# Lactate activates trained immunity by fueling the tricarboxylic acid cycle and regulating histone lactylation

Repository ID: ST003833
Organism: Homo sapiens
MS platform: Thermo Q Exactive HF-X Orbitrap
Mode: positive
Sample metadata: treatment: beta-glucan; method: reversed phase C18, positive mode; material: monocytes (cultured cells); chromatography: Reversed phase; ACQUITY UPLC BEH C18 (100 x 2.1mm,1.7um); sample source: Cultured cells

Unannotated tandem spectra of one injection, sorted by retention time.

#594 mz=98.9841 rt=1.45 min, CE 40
mass, Abund
57.9350, 23
98.9842, 1000

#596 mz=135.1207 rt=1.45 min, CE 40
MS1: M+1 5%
mass, Abund
89.1153, 1000
91.0544, 32

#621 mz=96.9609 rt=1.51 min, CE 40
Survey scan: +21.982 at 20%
mass, Abund
55.9347, 1000
69.0336, 24
72.9372, 34
90.9477, 23

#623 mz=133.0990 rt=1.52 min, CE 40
mass, Abund
69.0700, 21
70.0733, 60
86.0965, 264
87.0999, 1000

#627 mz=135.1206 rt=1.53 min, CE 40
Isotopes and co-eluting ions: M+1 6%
mass, Abund
89.1153, 1000

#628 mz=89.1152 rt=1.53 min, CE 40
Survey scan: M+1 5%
mass, Abund
60.9577, 73
68.9522, 153
72.0887, 124
72.9371, 106
89.1153, 1000

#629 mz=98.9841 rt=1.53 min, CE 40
mass, Abund
57.9350, 28
98.9842, 1000

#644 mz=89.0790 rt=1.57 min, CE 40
mass, Abund
52.0398, 99
68.9522, 323
72.0445, 104
72.9371, 225
89.0791, 1000

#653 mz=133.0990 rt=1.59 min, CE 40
mass, Abund
70.0733, 83
86.0965, 234
87.0998, 1000

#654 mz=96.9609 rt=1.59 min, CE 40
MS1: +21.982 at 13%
mass, Abund
55.9346, 1000
69.0336, 27
72.9372, 33
90.9477, 23

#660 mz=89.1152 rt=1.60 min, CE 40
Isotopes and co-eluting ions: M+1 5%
mass, Abund
59.0527, 50
66.0138, 49
68.9522, 228
72.0887, 100
72.9372, 89
89.1152, 1000

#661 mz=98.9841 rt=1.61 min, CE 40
mass, Abund
57.9350, 29
98.9841, 1000
